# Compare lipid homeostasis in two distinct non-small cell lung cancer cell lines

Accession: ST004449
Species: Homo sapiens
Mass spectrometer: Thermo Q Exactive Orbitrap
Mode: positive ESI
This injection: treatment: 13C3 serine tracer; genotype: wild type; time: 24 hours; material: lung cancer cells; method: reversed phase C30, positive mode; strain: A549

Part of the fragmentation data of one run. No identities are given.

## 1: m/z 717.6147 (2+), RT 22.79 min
mz,intensity
105.0698,100
384.3254,96
401.3534,41
387.3443,40
386.3416,32
131.0854,28
372.3260,27
417.3459,27
122.0962,23
382.3113,22
385.3303,22
399.3361,17
400.3196,16
117.0699,14
402.3560,12
145.1013,11
663.5811,10
355.2986,10
106.0734,9
359.3141,9
143.0856,8
681.5958,8

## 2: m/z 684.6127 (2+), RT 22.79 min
mz,intensity
385.3290,100
384.3260,76
105.0698,57
648.6392,57
383.3894,39
100.1119,38
382.3869,35
117.0698,30
131.0854,29
401.3528,24
384.3914,24
402.3556,22
386.3406,20
381.3823,16
356.3020,16
145.1010,14
366.3610,13
355.3000,13
101.1153,12
106.0732,10
118.0499,10
365.3618,7

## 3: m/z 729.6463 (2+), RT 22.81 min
mz,intensity
384.3257,100
105.0699,63
412.3577,62
386.3413,41
401.3517,39
385.3294,33
131.0856,30
117.0697,28
429.3844,24
355.2979,17
145.1009,13
402.3555,12
122.0966,9
383.3305,8
403.3683,7
187.1472,7
173.1324,7
693.6301,7
109.1008,6
387.3441,6
157.1004,5
215.1792,5

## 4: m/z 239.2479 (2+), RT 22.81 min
mz,intensity
239.2478,100
157.1700,11
116.9677,2
89.0596,2
165.0244,1
117.9713,1
197.0421,1
194.8273,1
130.8044,1
183.7865,1
69.1528,1
63.2266,1

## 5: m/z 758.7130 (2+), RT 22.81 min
mz,intensity
74.0964,100
414.3725,95
384.3255,72
105.0698,46
401.3521,45
386.3417,19
431.3992,15
117.0698,15
412.3591,11
58.0653,10
131.0853,10
695.6434,9
145.1014,8
355.2994,7
122.0956,6
680.2508,5
399.1451,5
287.7380,5
283.2103,4
110.5468,4
135.8400,4
53.4704,4

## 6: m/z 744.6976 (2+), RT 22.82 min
mz,intensity
386.3413,100
384.3258,70
105.0698,47
401.3521,38
403.3678,20
355.2993,13
60.0809,13
131.0856,9
667.6155,9
122.0963,9
59.0605,8
117.0696,8
399.3373,8
400.3584,7
145.1011,6
382.3098,5
417.3461,4
663.5834,3
384.2757,3
681.5939,3
367.3002,3
59.0492,3

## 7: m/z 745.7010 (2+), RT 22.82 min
mz,intensity
384.3257,100
401.3529,52
105.0698,49
387.3454,44
386.3409,39
385.3289,37
402.3560,18
131.0855,14
665.5945,13
117.0699,13
106.0734,12
60.0809,11
403.3663,10
355.2983,10
668.6169,8
404.3690,8
145.1009,7
122.0965,7
664.5883,6
203.9672,5
59.0605,4
356.3074,4

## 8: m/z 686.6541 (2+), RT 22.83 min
mz,intensity
387.3448,100
386.3413,88
105.0698,74
385.3293,52
384.3256,37
402.3553,16
106.0731,15
131.0855,14
404.3709,13
403.3677,12
401.3521,12
122.0963,10
117.0699,10
356.3039,8
145.1013,7
355.3004,6
668.6142,4
132.0888,4
97.1011,3
81.0697,3
159.1170,3
95.0855,3

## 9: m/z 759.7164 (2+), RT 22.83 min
mz,intensity
59.0605,100
74.0964,45
105.0697,25
415.3736,21
385.3287,19
384.3251,19
402.3548,16
414.3721,14
401.3518,9
131.0855,6
214.7153,5
138.5081,5
99.6395,4
126.1487,4
94.2394,4
66.3277,4
111.3074,4
183.9926,4
84.8677,4
53.7744,4
58.0651,4
60.3873,3

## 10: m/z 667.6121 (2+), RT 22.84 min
mz,intensity
386.3415,100
105.0699,99
100.1120,53
649.6506,44
384.4022,41
382.3874,39
384.3272,37
383.3932,31
385.4071,22
131.0856,19
381.3833,15
101.1153,15
117.0698,13
367.3752,12
365.3608,12
117.1385,10
355.2990,8
366.3684,8
122.0962,7
368.3805,6
403.3682,6
118.1417,6

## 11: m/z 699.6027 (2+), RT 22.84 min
mz,intensity
384.3254,100
105.0698,82
401.3524,40
399.3376,38
382.3108,28
400.3641,26
131.0855,24
417.3463,18
117.0696,18
122.0962,16
143.0854,12
355.2981,12
663.5804,11
400.3141,9
353.2823,8
681.5851,8
697.3707,8
187.1480,7
171.1171,6
155.0857,6
145.1013,6
174.5504,6

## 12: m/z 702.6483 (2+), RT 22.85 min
mz,intensity
385.3289,100
384.3257,81
402.3558,42
401.3520,40
105.0698,32
131.0854,21
358.3104,18
117.0697,14
666.6009,13
355.2990,13
356.3026,11
145.1011,8
106.0732,6
122.0963,6
368.3038,5
118.0731,5
375.3379,5
367.2991,4
132.0886,4
201.1642,4
95.0855,3
173.1321,3

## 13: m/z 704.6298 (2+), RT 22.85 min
mz,intensity
386.3325,100
704.6351,79
385.3285,65
105.0697,49
403.3569,37
387.3352,32
359.3143,24
402.3559,24
384.3246,23
360.3168,20
106.0733,20
356.3017,19
358.3073,18
131.0854,17
401.3513,16
117.0700,15
357.3058,14
404.3602,14
118.0729,12
132.0889,11
145.1008,10
668.6037,9

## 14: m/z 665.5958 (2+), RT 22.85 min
mz,intensity
100.1120,100
383.3992,98
381.3835,97
647.6437,50
366.3732,27
117.1385,21
364.3566,19
83.0854,6
384.3236,3
91.9924,2
305.5544,2
566.2872,2
452.5379,2
126.3683,2
639.3141,2
300.2397,2
258.6654,2
55.0545,2
354.2641,2
119.3091,2
60.3956,2
59.0492,2

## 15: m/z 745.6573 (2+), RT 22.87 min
mz,intensity
384.3257,100
401.3529,59
105.0697,46
387.3448,45
386.3415,39
385.3287,34
402.3544,19
131.0856,19
355.2987,14
60.0809,14
403.3683,13
117.0698,11
665.5933,11
404.3714,10
668.6160,9
145.1013,9
122.0963,8
91.9909,8
106.0732,7
356.3013,7
384.2758,6
143.0856,5

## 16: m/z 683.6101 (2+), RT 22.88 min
mz,intensity
384.3254,100
382.3864,100
647.6349,91
100.1119,75
383.3898,72
381.3836,48
105.0697,38
401.3528,30
131.0853,24
365.3597,22
117.0699,21
101.1152,19
366.3625,17
355.2968,17
117.1383,13
145.1009,11
364.3570,10
122.0965,6
187.1483,5
81.0699,4
159.1163,4
91.0543,4

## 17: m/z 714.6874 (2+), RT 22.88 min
mz,intensity
386.3412,100
105.0698,51
403.3685,16
415.3751,13
414.3719,11
384.3254,10
385.3294,7
122.0964,5
402.3558,3
401.3524,3
91.9915,3
387.3419,3
117.0697,2
106.0728,2
95.0851,2
267.7217,2
502.9566,2
485.5274,2
156.4250,2
278.2438,2
131.0854,2
348.1457,2

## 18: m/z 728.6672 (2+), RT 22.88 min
mz,intensity
384.3258,100
401.3515,51
105.0699,41
386.3407,29
131.0853,21
117.0699,14
145.1009,12
355.2986,11
665.5949,9
647.6331,9
122.0962,7
403.3678,7
382.3872,7
485.0979,5
214.7902,5
383.3894,5
271.9144,5
697.7020,5
412.5820,5
219.1390,4
184.4114,4
100.1124,4

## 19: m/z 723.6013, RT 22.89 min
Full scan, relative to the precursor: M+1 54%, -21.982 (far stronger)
mz,intensity
723.6000,100
59.0604,3
59.0493,3
91.9911,2
422.3358,2
128.0354,2
141.8949,1
88.9186,1

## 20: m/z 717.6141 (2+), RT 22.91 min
mz,intensity
105.0699,100
384.3260,91
387.3450,37
401.3527,31
386.3401,30
385.3294,26
417.3454,24
399.3370,23
131.0853,21
382.3115,18
117.0698,18
372.3268,18
122.0963,17
355.2987,15
145.1011,13
402.3562,12
400.3196,12
404.3722,10
663.5803,9
106.0731,9
359.3150,7
668.6083,7

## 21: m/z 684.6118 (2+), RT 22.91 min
mz,intensity
385.3290,100
384.3254,68
648.6357,47
105.0699,47
383.3891,40
382.3861,31
100.1120,31
131.0855,30
402.3566,28
117.0697,25
401.3521,21
384.3921,18
386.3398,16
101.1154,15
381.3832,14
356.3019,12
145.1011,9
118.0498,9
122.0964,9
355.2988,8
365.3606,8
106.0731,6

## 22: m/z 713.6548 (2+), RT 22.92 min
mz,intensity
414.3727,100
105.0699,67
384.3250,53
386.3409,16
401.3513,15
131.0853,15
431.3978,14
117.0698,13
355.2986,10
122.0962,9
95.0855,5
412.3535,5
145.1007,5
387.3460,5
120.0809,5
91.9980,4
402.3564,4
97.1007,4
173.1322,3
203.3369,3
105.2160,3
355.0286,3

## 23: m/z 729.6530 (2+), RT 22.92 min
mz,intensity
384.3261,100
412.3578,68
105.0697,46
401.3521,42
386.3412,41
131.0851,29
429.3846,27
385.3287,27
117.0697,25
402.3542,12
355.2990,11
383.3295,10
145.1018,9
403.3654,9
122.0963,8
387.3433,7
367.3002,6
693.6224,5
355.7948,5
90.4472,5
159.1171,4
507.5796,4

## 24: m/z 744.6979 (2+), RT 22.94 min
mz,intensity
386.3410,100
384.3253,73
105.0698,50
401.3522,43
403.3677,23
59.0605,13
131.0855,13
60.0808,13
355.2989,10
122.0964,9
117.0700,9
667.6102,8
399.3369,6
417.3484,6
382.3099,6
400.3584,6
384.2759,5
367.3017,4
145.1012,4
97.1011,4
414.3695,3
173.1320,3

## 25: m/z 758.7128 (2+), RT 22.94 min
mz,intensity
414.3724,100
74.0964,99
384.3261,65
105.0698,53
401.3538,39
431.3987,17
386.3403,17
58.0652,15
131.0853,14
145.1012,10
91.9983,8
117.0695,7
122.0965,7
355.3016,6
429.3879,5
559.2940,5
181.5944,5
206.4698,4
131.6815,4
114.0921,4
59.0493,4
103.1408,4

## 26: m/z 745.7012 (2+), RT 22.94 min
mz,intensity
384.3260,100
401.3533,73
387.3448,57
105.0698,54
385.3292,45
386.3418,40
402.3556,22
131.0855,16
60.0809,16
404.3716,15
665.5958,15
117.0698,14
403.3676,13
355.2983,13
122.0963,11
106.0736,8
145.1012,8
668.6139,6
173.1322,4
760.7572,4
189.8428,4
105.1873,4

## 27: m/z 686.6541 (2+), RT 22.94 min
mz,intensity
387.3446,100
386.3415,97
385.3291,55
105.0698,54
384.3256,45
402.3552,21
404.3705,21
403.3696,16
401.3525,15
131.0858,11
106.0733,9
117.0698,8
122.0964,8
668.6142,5
356.3029,5
145.1009,4
132.0889,4
355.3012,3
358.3094,3
368.3039,3
215.1798,2
83.2495,2

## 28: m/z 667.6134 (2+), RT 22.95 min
mz,intensity
386.3412,100
105.0699,85
649.6500,52
384.3259,52
100.1119,48
382.3862,39
383.3936,37
384.4013,37
385.4057,26
381.3840,16
131.0857,15
101.1153,14
401.3529,11
117.1387,10
117.0696,10
365.3590,9
367.3738,9
366.3648,8
355.2993,7
122.0964,7
91.9985,6
368.3760,5

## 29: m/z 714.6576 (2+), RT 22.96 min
mz,intensity
386.3410,100
105.0698,57
403.3673,16
415.3766,12
414.3730,11
384.3272,8
122.0962,7
385.3282,7
131.0856,5
106.0730,4
401.3544,3
387.3441,3
691.8003,2
320.7491,2
117.0691,2
358.3078,2
179.7069,2
552.7940,2
102.5778,2
360.5689,2
63.8581,2
214.0329,2

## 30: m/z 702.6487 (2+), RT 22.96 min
mz,intensity
385.3289,100
384.3255,84
402.3555,48
105.0698,42
401.3518,41
131.0855,28
117.0697,23
358.3104,17
355.2992,15
356.3020,14
666.5980,13
145.1011,10
106.0731,7
132.0887,7
122.0962,6
368.3027,5
118.0731,5
201.1636,4
367.2979,4
143.0853,4
95.0854,4
375.3357,3

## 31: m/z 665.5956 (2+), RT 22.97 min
mz,intensity
381.3834,100
383.3990,100
100.1120,97
647.6443,73
366.3723,25
364.3565,25
117.1386,21
83.0854,4
384.3246,4
55.0545,2
95.0853,2
629.6320,2
105.0698,1
71.0853,1
272.4654,1
71.4624,1
167.7554,1
121.1011,1
94.8038,1

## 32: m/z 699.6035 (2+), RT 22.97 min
mz,intensity
384.3251,100
105.0698,63
401.3523,43
382.3090,30
399.3354,29
417.3467,24
131.0855,20
400.3575,19
117.0698,15
663.5812,14
145.1010,14
400.3153,12
355.3000,12
122.0960,11
91.9905,10
202.5408,8
143.0860,7
695.7812,7
681.5903,7
367.3008,7
365.2835,6
173.7987,6

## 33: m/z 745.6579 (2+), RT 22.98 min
mz,intensity
384.3254,100
401.3528,66
387.3444,55
386.3412,51
105.0698,46
385.3283,34
402.3559,20
665.5930,17
131.0855,16
117.0697,14
355.2987,14
404.3701,13
60.0808,12
403.3686,11
668.6161,9
122.0960,8
356.2988,6
367.2999,6
664.5834,6
162.5992,5
106.0733,5
59.0603,4

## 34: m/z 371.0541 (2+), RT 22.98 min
mz,intensity
195.0360,100
116.9679,45
129.0545,17
111.0442,9
147.0653,9
101.0600,8
268.9497,8
310.9967,5
71.0854,4
57.0700,4
329.0053,4
91.0574,3
184.8555,3
118.9836,3
134.9784,3
159.0144,3
152.9887,2
83.0489,2
355.0680,2
285.0095,2
250.5490,2
192.8970,2

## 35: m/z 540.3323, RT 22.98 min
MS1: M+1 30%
mz,intensity
272.6030,100
285.8168,83
164.3581,81
232.2065,81
106.1771,81
121.9022,77
72.8257,71
53.7169,63
66.2860,63
61.4157,60

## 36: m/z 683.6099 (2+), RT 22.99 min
mz,intensity
384.3256,100
647.6347,100
382.3868,82
383.3897,56
100.1120,55
381.3827,35
401.3527,33
105.0698,31
365.3609,20
131.0856,19
101.1152,16
355.2985,14
117.0701,14
366.3618,13
364.3566,10
117.1384,9
145.1010,8
367.2975,6
95.0853,4
91.9977,4
81.0698,4
143.0850,4

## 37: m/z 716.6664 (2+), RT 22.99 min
mz,intensity
386.3410,100
384.3258,83
105.0698,61
401.3525,36
358.3099,22
403.3692,20
117.0698,13
387.3439,13
355.2978,10
131.0854,10
122.0961,8
388.3482,8
375.3342,8
667.6096,8
372.3253,7
145.1013,4
106.0729,4
103.1133,4
416.3780,4
596.9766,3
367.3808,3
295.9360,3

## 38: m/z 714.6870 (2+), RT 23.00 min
mz,intensity
386.3413,100
105.0698,43
403.3681,17
415.3774,14
384.3252,11
414.3738,11
122.0964,7
385.3295,7
401.3510,5
358.3110,3
402.3540,3
131.0854,2
165.0997,2
121.0317,2
106.0732,2
117.0700,2
174.6254,2
208.0002,2
740.0200,1
143.0860,1
140.3145,1
175.7542,1

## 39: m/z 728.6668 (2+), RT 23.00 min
mz,intensity
384.3247,100
401.3522,51
105.0697,28
386.3406,28
131.0853,16
355.2987,13
117.0701,11
122.0967,7
367.2977,7
647.6282,6
665.5952,5
382.3855,5
412.8888,4
95.0852,4
145.1012,4
164.1071,4
111.5901,3
120.7588,3
67.8929,3
83.0688,3
66.0316,3
76.5129,3

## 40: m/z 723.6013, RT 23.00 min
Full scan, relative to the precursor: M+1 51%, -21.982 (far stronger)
mz,intensity
723.6003,100
59.0605,3
59.0493,3
250.1080,2
260.9882,2
151.1493,1
52.0146,1
59.8875,1

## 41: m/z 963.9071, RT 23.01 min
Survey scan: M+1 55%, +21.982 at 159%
mz,intensity
381.3836,100
645.6294,73
100.1119,28
364.3575,23
117.1385,3
214.9138,3
393.4244,2
952.6632,2
675.0034,2
144.1217,2
121.1418,2
79.9358,2

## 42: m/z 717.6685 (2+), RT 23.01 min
mz,intensity
105.0698,100
384.3259,87
401.3526,34
387.3453,33
372.3267,31
386.3422,31
131.0857,29
385.3299,27
417.3464,21
122.0963,20
399.3369,18
382.3089,17
402.3552,16
400.3205,14
355.2990,12
145.1012,12
117.0699,12
359.3122,8
663.5763,8
404.3746,8
365.2816,7
81.0698,6

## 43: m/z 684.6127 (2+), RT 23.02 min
mz,intensity
385.3292,100
384.3252,92
648.6378,58
105.0696,50
383.3891,48
402.3556,36
382.3863,34
131.0852,32
100.1120,30
117.0696,27
401.3529,26
386.3411,22
384.3922,17
381.3803,15
101.1152,12
117.1384,11
356.3021,10
365.3602,10
145.1014,10
355.3004,9
366.3648,9
106.0728,9

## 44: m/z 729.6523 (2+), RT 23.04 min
mz,intensity
384.3253,100
412.3574,66
105.0698,62
401.3506,42
386.3418,32
131.0855,30
117.0696,28
385.3280,26
429.3822,22
145.1008,14
355.2982,13
383.3303,13
693.6285,9
402.3557,9
122.0966,9
387.3404,7
159.1171,7
201.1637,7
695.8594,6
395.3308,6
109.1017,6
143.0852,5

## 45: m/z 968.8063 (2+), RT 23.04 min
mz,intensity
384.3256,100
385.3279,59
386.3410,51
105.0697,50
401.3536,45
387.3430,32
131.0856,27
402.3542,26
575.5024,22
117.0697,20
95.0855,18
135.1168,18
83.0854,16
69.0700,15
145.1009,14
81.0700,14
109.1010,14
573.4869,13
627.4680,13
97.1008,12
666.5974,11
403.3687,10

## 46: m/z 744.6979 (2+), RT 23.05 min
mz,intensity
386.3409,100
384.3257,81
105.0698,58
401.3519,39
403.3674,28
131.0852,16
60.0809,14
355.2987,14
59.0606,11
117.0698,9
667.6100,8
122.0963,7
417.3473,6
382.3107,6
145.1010,5
367.2985,5
681.5912,5
399.3391,4
663.5769,4
400.3610,4
414.3747,3
159.1171,3

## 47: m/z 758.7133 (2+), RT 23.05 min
mz,intensity
74.0964,100
414.3722,99
384.3253,86
105.0697,55
401.3519,45
431.3997,24
386.3426,24
355.2962,14
131.0854,12
58.0652,12
117.0700,11
695.6392,9
145.1012,9
412.3539,7
122.0960,7
403.3635,7
367.3024,6
444.4355,6
104.8238,6
234.4065,5
176.6777,5
68.0092,5

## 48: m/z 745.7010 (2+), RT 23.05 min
mz,intensity
384.3257,100
401.3527,72
387.3445,50
105.0698,49
386.3411,44
385.3280,37
402.3561,18
355.2999,18
131.0857,15
665.5917,15
60.0808,14
404.3712,12
117.0699,12
403.3678,11
145.1009,9
106.0732,9
668.6099,6
356.3012,5
59.0606,5
122.0968,5
400.3612,5
159.1171,4

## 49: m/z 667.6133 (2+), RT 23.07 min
mz,intensity
386.3409,100
105.0698,96
100.1119,56
384.3260,53
649.6509,45
383.3943,36
384.4030,35
382.3868,30
385.4051,25
381.3816,20
101.1153,18
131.0854,18
117.0698,11
367.3724,10
117.1386,10
365.3592,8
368.3767,8
83.0855,8
355.2982,8
366.3646,7
401.3514,7
122.0959,7

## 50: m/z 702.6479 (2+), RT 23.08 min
mz,intensity
385.3288,100
384.3256,76
105.0698,45
402.3553,40
401.3521,31
131.0854,29
117.0698,25
358.3103,19
356.3024,15
355.2997,14
666.6010,11
145.1009,11
132.0887,9
106.0730,9
122.0963,8
368.3027,7
367.2974,5
118.0730,5
375.3375,4
187.1479,4
143.0856,4
146.1045,4

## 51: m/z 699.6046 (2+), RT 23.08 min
mz,intensity
384.3254,100
105.0698,72
382.3090,44
401.3512,40
131.0857,32
399.3344,32
400.3577,24
417.3466,21
117.0698,16
122.0963,13
355.2985,12
400.3134,12
145.1010,9
120.0812,8
621.3141,8
157.1015,8
663.5777,7
355.0236,7
129.0697,6
607.7886,6
133.1018,6
223.5350,6

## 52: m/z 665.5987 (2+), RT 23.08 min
mz,intensity
100.1120,100
381.3834,97
383.3991,89
647.6447,49
117.1384,27
364.3564,24
366.3729,18
83.0855,6
384.3249,4
55.0544,2
97.1011,2
105.0695,2
95.0856,2
484.1925,1
57.0701,1
131.0860,1
71.0856,1
244.8975,1
514.6783,1
158.6971,1
492.5625,1
265.8084,1

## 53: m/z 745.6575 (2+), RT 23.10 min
mz,intensity
384.3257,100
401.3526,63
105.0698,49
387.3448,46
385.3279,35
386.3414,32
402.3550,18
131.0854,16
665.5927,16
355.2996,12
117.0696,11
404.3705,11
60.0809,10
403.3661,9
356.3016,8
122.0961,8
91.9918,7
59.0605,6
106.0731,6
383.3092,5
668.6167,5
145.1014,5

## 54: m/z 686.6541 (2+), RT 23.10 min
mz,intensity
387.3444,100
386.3411,88
105.0698,81
385.3289,53
384.3255,37
402.3555,18
106.0731,17
404.3708,16
131.0853,15
403.3678,14
401.3519,12
117.0698,11
122.0963,10
356.3015,9
145.1011,5
355.2991,5
132.0887,4
668.6141,4
358.3095,4
95.0854,3
368.3021,3
118.0731,3

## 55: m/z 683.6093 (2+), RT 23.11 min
mz,intensity
384.3254,100
382.3867,98
647.6342,86
100.1120,68
383.3900,62
381.3836,43
105.0699,38
401.3521,33
101.1153,27
131.0853,22
365.3596,21
117.0697,21
117.1386,16
355.2988,15
366.3650,14
143.0160,12
55.0181,11
364.3568,10
89.0055,8
145.1012,8
386.3412,7
367.2990,7

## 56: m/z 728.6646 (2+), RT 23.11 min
mz,intensity
384.3257,100
401.3531,50
386.3416,37
105.0699,37
131.0853,18
355.2986,17
117.0697,12
145.1017,9
665.5916,8
122.0965,7
403.3672,6
381.3834,6
174.2253,6
647.6361,6
137.1213,4
173.1324,4
592.5441,4
95.0856,4
208.3166,4
100.1119,4
69.0696,4
86.4953,4

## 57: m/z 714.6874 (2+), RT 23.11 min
mz,intensity
386.3412,100
105.0698,52
415.3767,15
403.3680,13
414.3723,11
385.3297,8
384.3262,7
122.0961,5
117.0698,4
131.0855,3
402.3551,3
432.4070,3
83.0851,2
355.2939,2
294.2795,2
204.1385,2
106.0728,2
541.4949,2
394.5351,1
215.3061,1
346.5574,1
91.1407,1

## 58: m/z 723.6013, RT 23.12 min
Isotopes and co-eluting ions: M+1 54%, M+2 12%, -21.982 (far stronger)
mz,intensity
723.6002,100
59.0606,2
59.0492,2
91.9915,2
471.9813,1
429.3399,1
144.8602,1
68.0349,1

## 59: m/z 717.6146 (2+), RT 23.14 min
mz,intensity
105.0698,100
384.3253,90
387.3438,37
401.3534,30
417.3463,29
386.3423,28
385.3292,26
372.3250,25
131.0853,23
382.3103,22
399.3351,21
122.0964,18
117.0698,14
402.3542,13
355.2990,13
145.1011,11
400.3202,10
367.3000,10
404.3730,7
143.0851,7
403.3678,6
359.3160,6

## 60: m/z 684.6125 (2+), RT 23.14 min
mz,intensity
385.3288,100
384.3254,88
105.0698,68
648.6387,59
383.3895,51
382.3871,46
131.0856,44
100.1120,39
401.3517,29
117.0695,27
402.3556,23
106.0733,22
55.0180,22
143.0157,21
101.1156,20
381.3820,20
384.3919,16
386.3411,16
118.0498,16
145.1011,15
355.2966,15
366.3634,13
